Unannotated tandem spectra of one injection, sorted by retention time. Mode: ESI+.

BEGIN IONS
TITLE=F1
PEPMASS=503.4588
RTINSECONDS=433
123.1166 14
364.3211 9
365.3200 3
366.3322 2
402.3734 2
430.3649 36
431.3712 11
432.3841 6
503.4561 100
END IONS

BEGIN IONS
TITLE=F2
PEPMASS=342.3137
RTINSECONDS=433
97.1021 5
123.1147 4
212.2025 7
247.2411 11
282.2797 100
283.2831 38
END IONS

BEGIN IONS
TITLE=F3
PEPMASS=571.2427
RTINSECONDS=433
187.0217 18
226.0333 14
304.0120 100
305.0150 41
307.0219 15
313.0048 18
331.0194 26
499.2134 13
499.2333 17
500.2099 19
END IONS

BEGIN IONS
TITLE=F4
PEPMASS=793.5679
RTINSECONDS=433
117.1162 11
284.9472 9
299.0019 10
304.1312 10
399.2795 10
425.2122 8
430.6711 8
585.3297 9
791.5494 11
793.5674 100
END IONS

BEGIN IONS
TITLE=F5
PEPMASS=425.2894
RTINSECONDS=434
122.9901 59
125.0986 44
139.0086 50
307.1928 100
358.8118 48
378.2309 51
389.2985 49
401.2003 77
406.2955 42
409.2730 44
END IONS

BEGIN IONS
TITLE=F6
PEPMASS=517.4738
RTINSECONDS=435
81.0719 2
123.1158 10
361.2990 2
376.3221 2
378.3372 2
442.3687 5
444.3858 12
445.3837 3
515.4605 22
517.4718 100
END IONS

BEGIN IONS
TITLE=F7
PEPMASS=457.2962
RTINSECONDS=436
120.9961 6
123.1115 6
221.1518 8
283.2517 6
329.1745 100
330.1816 8
331.1749 9
439.3144 8
455.2844 8
457.2949 39
END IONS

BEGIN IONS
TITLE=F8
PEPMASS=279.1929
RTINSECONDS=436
97.0040 5
111.1160 12
135.1194 18
180.1106 20
242.8531 14
245.2180 12
263.1919 8
263.2338 8
277.2133 52
279.1899 100
END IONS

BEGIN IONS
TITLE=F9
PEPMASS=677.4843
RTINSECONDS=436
315.2305 11
368.8780 12
372.0998 9
397.2707 9
403.3162 12
413.2250 10
437.2015 12
442.1837 13
674.8433 15
677.4813 100
END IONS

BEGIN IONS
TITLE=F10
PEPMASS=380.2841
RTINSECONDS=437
120.9975 100
175.0415 37
192.9996 57
193.0598 49
307.1910 85
308.1984 50
308.2253 45
363.2497 37
377.1313 41
380.2785 51
END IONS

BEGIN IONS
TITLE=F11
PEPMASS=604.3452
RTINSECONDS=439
176.0506 7
220.0469 9
305.0572 5
314.1931 5
319.1630 11
320.1717 6
372.1361 6
418.1390 11
473.2540 5
604.3423 100
END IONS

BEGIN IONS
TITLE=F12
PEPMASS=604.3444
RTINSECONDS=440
222.0612 13
304.2605 13
313.1940 22
319.1620 11
325.2601 16
436.1558 14
474.2773 16
577.3282 20
601.3539 18
604.3436 100
END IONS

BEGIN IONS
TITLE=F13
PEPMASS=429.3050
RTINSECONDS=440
81.0684 31
123.1174 100
124.1202 21
139.0087 32
174.1102 20
217.1976 28
252.8669 19
339.2217 24
413.3366 25
427.2946 21
END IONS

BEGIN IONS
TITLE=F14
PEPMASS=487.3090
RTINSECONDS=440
82.9475 14
95.0879 20
115.0751 14
120.9839 15
123.1124 17
124.0360 16
193.1614 15
227.0403 17
452.4515 17
487.3084 100
END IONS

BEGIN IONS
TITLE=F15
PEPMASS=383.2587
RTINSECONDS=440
98.9648 16
123.1267 14
132.9928 16
163.1534 18
172.1155 13
313.1746 12
353.2681 13
360.2498 19
381.2282 21
383.2612 100
END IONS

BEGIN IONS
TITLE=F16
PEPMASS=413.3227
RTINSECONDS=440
101.0925 22
115.1133 14
156.8132 20
167.0130 23
169.1920 17
176.1355 16
388.2686 15
397.3736 17
411.2531 18
413.3194 100
END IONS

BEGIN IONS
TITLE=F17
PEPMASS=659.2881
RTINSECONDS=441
170.9467 11
205.1136 8
256.9934 8
371.2868 9
372.2951 11
377.2609 8
379.2758 9
405.1942 11
498.2994 10
659.2870 100
END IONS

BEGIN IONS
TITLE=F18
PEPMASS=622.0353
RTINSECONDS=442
289.2030 7
289.9533 9
310.1212 8
339.2673 8
351.9616 8
455.9886 13
514.1352 7
540.0126 10
564.4031 8
622.0322 100
END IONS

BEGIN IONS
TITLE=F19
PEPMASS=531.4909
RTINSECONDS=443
123.1153 18
163.1516 4
164.0746 4
215.1289 5
315.1861 4
331.3372 4
430.3614 5
458.3922 25
459.4065 16
531.4848 100
END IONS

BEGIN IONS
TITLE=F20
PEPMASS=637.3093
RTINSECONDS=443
305.2555 32
337.0254 25
355.2764 23
393.0885 46
453.3401 33
459.2368 24
469.1388 24
525.1727 71
581.2394 100
637.3049 97
END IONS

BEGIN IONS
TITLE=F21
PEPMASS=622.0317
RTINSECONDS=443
150.0649 14
192.0152 10
228.9817 13
265.1740 10
276.1550 12
312.7591 10
403.2301 10
473.3364 12
474.0021 15
622.0294 100
END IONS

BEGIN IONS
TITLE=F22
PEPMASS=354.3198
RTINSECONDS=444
111.0635 22
119.0770 24
145.9938 31
257.2291 24
289.2575 22
307.3011 23
314.1783 31
331.3046 100
332.3023 48
354.3157 88
END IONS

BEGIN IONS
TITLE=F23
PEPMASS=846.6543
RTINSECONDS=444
101.0967 17
184.0725 22
227.9210 11
232.1909 9
289.2406 16
352.8402 12
517.4697 9
807.9926 16
831.6369 13
846.6510 100
END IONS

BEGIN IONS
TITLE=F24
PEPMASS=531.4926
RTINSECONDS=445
123.1169 13
177.0876 5
207.0997 9
239.1229 8
253.1402 3
442.1942 3
458.3934 6
459.3936 5
460.4053 6
531.4876 100
END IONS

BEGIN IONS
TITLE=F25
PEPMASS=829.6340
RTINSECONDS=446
115.1123 60
173.1522 94
184.0729 100
232.1618 37
292.2114 35
348.2913 38
385.2009 29
398.2660 40
514.2392 30
829.6276 29
END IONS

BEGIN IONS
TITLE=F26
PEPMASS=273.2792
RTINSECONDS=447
99.1170 31
104.9819 72
109.0948 49
113.1377 52
121.1032 64
127.1463 60
129.0935 69
165.1586 53
169.1871 100
271.2982 82
END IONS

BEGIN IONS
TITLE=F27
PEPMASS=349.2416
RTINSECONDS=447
100.0288 12
102.9837 22
120.9956 100
121.9956 16
163.0737 9
165.0562 10
291.1777 11
307.2032 12
331.2666 11
347.3000 9
END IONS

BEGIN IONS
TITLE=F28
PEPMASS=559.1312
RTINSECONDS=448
223.0627 4
225.0706 2
283.0425 3
286.0078 2
302.0620 2
357.0626 5
368.2326 2
373.1009 8
374.0975 4
559.1307 100
END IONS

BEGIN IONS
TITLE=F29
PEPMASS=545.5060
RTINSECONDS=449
123.1160 32
288.0039 10
305.3115 10
389.3558 11
470.3961 38
472.4024 20
484.3329 11
527.2795 10
543.4870 83
545.5060 100
END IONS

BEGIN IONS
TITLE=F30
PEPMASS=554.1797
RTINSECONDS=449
207.0316 21
223.0628 42
224.0621 20
225.0437 21
266.9999 21
281.0512 19
355.0687 43
371.1005 100
372.1021 32
373.0952 18
END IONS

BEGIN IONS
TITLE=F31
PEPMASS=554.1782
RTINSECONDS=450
207.0298 19
223.0615 62
224.0628 16
267.0007 29
281.0518 18
285.0094 16
355.0666 58
371.1017 100
372.1043 37
373.0977 24
END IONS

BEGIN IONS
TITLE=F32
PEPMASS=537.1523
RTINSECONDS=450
223.0639 47
266.9977 41
281.0483 22
285.0060 17
299.0591 17
355.0679 100
356.0703 24
371.1044 72
372.1024 37
373.0993 18
END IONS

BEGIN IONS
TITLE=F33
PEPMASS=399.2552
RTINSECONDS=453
315.1641 19
329.1747 9
333.1739 7
351.1870 10
357.1927 6
369.1871 14
374.1949 15
376.1984 6
397.2812 7
399.2520 100
END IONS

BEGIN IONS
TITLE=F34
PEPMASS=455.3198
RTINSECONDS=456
115.1170 4
173.1496 6
197.0621 3
215.1090 16
248.1958 3
263.2022 6
268.1217 4
291.2188 3
347.2740 3
455.3192 100
END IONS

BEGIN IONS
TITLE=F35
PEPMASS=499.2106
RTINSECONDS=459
187.0221 11
227.0419 10
288.0161 20
304.0110 100
305.0139 13
306.0132 8
313.0094 9
331.0217 15
472.1960 11
END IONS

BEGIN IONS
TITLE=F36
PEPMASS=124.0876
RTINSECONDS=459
115.9613 13
124.0867 100
END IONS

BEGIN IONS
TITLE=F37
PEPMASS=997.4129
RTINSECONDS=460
260.0190 13
288.0167 10
304.0099 59
305.0147 10
306.0054 7
331.0205 30
472.1991 8
499.2076 100
500.2097 21
501.2084 11
END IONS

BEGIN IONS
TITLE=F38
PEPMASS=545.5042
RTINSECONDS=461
123.1164 10
124.1208 6
404.3275 3
406.3771 3
471.3983 4
472.4169 12
473.4202 5
543.3344 3
543.4839 20
545.5038 100
END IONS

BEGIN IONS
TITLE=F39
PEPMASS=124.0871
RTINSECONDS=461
115.9624 9
124.0866 100
END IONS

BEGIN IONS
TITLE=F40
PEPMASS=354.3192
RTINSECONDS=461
78.0047 13
113.0850 15
121.0664 13
153.1614 12
198.1295 15
252.2743 12
313.2920 31
331.3039 78
332.3092 24
354.3159 100
END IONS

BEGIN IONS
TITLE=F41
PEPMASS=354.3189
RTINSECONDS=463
109.0681 12
111.1147 13
131.0893 10
181.0587 13
289.1938 11
295.2860 18
313.2877 10
331.3019 100
332.3066 19
354.3168 58
END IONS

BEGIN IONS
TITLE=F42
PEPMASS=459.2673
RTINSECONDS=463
263.0457 9
264.0550 6
291.0791 46
292.0805 13
347.1425 57
348.1466 18
403.2047 100
404.2137 22
405.2286 7
459.2650 99
END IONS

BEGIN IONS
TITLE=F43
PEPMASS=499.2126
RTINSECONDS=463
171.0238 16
187.0184 21
216.0451 14
227.0477 22
243.1230 16
304.0139 100
472.1988 28
474.1994 18
483.3613 44
497.2803 40
END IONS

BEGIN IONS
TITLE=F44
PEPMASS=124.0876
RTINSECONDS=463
107.0471 4
124.0868 100
END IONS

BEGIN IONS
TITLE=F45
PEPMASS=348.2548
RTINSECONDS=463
115.0617 26
180.0616 67
181.0648 20
206.1992 19
240.0553 18
307.1670 20
328.2784 16
329.2828 30
346.2793 16
348.2575 100
END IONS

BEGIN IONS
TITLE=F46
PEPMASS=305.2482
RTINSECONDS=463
120.9928 35
124.1203 50
138.0577 100
180.8668 27
197.1590 48
227.1754 46
246.0549 47
305.2443 61
END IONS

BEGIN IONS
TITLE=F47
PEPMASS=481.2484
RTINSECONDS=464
115.1168 7
147.0125 9
173.1464 14
175.1337 12
177.1508 8
227.1330 8
233.1700 13
289.2342 9
443.3878 8
481.2473 100
END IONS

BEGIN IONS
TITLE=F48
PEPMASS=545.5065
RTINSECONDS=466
123.1144 9
377.1693 3
406.3663 5
472.4149 12
473.4138 6
474.4252 5
489.3180 3
529.3857 8
543.4852 18
545.5042 100
END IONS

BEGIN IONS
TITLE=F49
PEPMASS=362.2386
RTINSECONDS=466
185.0565 38
243.0974 19
244.1023 9
268.2674 5
273.1460 100
274.1494 14
342.3070 12
362.2350 6
END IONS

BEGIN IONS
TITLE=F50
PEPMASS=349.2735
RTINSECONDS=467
151.0761 23
151.1463 23
165.1394 22
172.0391 21
179.1821 23
222.1197 26
289.2200 24
294.1552 19
347.2507 29
349.2700 100
END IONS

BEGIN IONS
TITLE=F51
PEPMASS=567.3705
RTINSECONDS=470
124.0910 13
139.1099 16
233.8294 11
277.1765 100
279.1939 58
327.1559 39
328.1568 15
329.1723 25
565.5768 11
567.3646 76
END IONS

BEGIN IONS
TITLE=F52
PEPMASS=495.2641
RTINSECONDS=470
111.1153 70
184.0762 77
237.1120 95
241.2180 60
251.2441 80
255.0932 59
255.1518 92
311.2241 67
479.3805 92
493.3537 100
END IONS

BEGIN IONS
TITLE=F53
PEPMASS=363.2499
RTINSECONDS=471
95.0877 12
131.0740 15
159.1096 11
161.0887 15
251.1333 24
273.1531 12
316.3010 12
327.2728 16
361.3237 13
363.2467 100
END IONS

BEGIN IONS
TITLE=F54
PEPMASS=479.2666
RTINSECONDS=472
89.9905 15
113.1305 15
210.9482 16
258.2015 16
314.1461 17
337.2355 16
419.2726 15
442.2723 55
477.2745 32
479.2692 100
END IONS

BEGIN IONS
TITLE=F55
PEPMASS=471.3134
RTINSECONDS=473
163.1463 38
179.1405 49
233.8905 39
241.1481 41
275.1639 38
284.8262 52
361.1538 51
373.3434 40
469.2915 100
469.3330 78
END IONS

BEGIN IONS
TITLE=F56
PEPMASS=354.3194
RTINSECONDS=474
99.0611 14
113.0770 27
115.0402 17
125.1310 24
313.2898 34
314.2942 13
321.2848 11
331.3026 100
332.3070 38
354.3190 86
END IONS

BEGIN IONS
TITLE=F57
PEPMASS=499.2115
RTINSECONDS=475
117.0895 6
187.0241 11
227.0397 12
288.0155 16
304.0110 100
305.0128 11
306.0229 8
313.0105 10
331.0216 11
472.1960 13
END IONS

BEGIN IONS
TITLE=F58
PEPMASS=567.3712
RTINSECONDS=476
195.0159 7
277.1783 100
278.1840 15
279.1950 15
326.1473 7
327.1576 28
328.1853 8
329.1660 7
557.1855 7
567.3727 74
END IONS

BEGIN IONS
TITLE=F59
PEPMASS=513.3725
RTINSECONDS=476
81.0310 66
115.1116 64
117.0893 46
173.1532 86
185.1361 27
231.1959 32
288.0195 39
304.0117 100
347.2800 33
499.2100 50
END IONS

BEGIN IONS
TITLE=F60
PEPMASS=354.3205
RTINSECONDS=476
118.0758 13
133.1038 13
167.1727 13
235.2433 14
249.1862 30
297.2928 15
313.2892 37
331.3009 83
332.3124 29
354.3178 100
END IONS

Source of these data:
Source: Homo sapiens
Instrument: maXis
Study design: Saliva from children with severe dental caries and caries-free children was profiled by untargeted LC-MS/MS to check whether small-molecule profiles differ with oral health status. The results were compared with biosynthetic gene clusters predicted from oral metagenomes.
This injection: dentition stage: Mixed; clinical group: healthy, caries free; extract: methanol-water (4:1); method: C18 reverse phase, ESI positive, maXis; material: saliva
Dataset: Children Saliva
Keywords: Saliva Childhood Caries Health
Repository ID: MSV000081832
